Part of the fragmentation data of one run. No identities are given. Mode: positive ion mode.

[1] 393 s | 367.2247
**++++, above 60% of base peak** 367.2244
**+++, 25-60%** 349.2168
**++, 5-25%** 56.3151 173.0096 200.7273

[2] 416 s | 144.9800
**++++, above 60% of base peak** 121.9662
**++, 5-25%** 62.9295 103.9556

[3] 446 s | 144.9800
**++++, above 60% of base peak** 121.9661
**++, 5-25%** 62.9294 103.9556

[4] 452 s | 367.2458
**++++, above 60% of base peak** 367.2459
**++, 5-25%** 57.0703 116.9723 173.0108 174.9897 189.0056 201.1477 303.1461 321.1573
**+, below 5%** 104.0958 155.0296 158.9946 218.0352

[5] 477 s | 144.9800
**++++, above 60% of base peak** 121.9661
**++, 5-25%** 62.9295 103.9555

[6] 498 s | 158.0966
**++++, above 60% of base peak** 117.9594 158.0966
**+++, 25-60%** 76.9332 90.9767 102.0913
**++, 5-25%** 81.0227 81.9358 135.9704 135.9810
**+, below 5%** 55.9341 66.9850 68.0690

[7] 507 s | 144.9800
**++++, above 60% of base peak** 121.9661
**++, 5-25%** 62.9294 103.9555

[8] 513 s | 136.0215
**++++, above 60% of base peak** 136.0216
**++, 5-25%** 94.8998 109.0760

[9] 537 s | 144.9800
**++++, above 60% of base peak** 121.9661
**++, 5-25%** 62.9295 103.9555

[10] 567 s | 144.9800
**++++, above 60% of base peak** 121.9662
**++, 5-25%** 62.9295 103.9556
**+, below 5%** 144.9821

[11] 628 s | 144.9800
**++++, above 60% of base peak** 121.9662
**++, 5-25%** 62.9295 103.9556 120.9650

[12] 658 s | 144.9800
**++++, above 60% of base peak** 121.9662
**++, 5-25%** 62.9294 103.9557 120.9650

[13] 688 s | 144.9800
**++++, above 60% of base peak** 121.9662
**++, 5-25%** 62.9294 103.9556

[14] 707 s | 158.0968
**++++, above 60% of base peak** 90.9766
**+++, 25-60%** 121.9661 135.9818 148.9771 158.0965
**++, 5-25%** 62.9295

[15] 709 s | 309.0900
**++++, above 60% of base peak** 268.0617
**++, 5-25%** 90.9766 227.0361 229.0144
**+, below 5%** 228.0184 251.0362 309.0876

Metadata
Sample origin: Mus musculus
MS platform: Q Exactive
Preparation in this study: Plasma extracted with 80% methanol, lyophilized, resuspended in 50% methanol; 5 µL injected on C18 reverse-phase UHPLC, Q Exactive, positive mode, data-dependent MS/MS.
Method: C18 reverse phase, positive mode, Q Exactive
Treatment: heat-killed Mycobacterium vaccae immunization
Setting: chronic disruption of rhythms
Latitude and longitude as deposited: 40.10 N, 107.25 W
Strain: C57BL/6N
Time: day 64
Material: blood plasma
Social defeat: yes
Title: ONR Primary - plasma
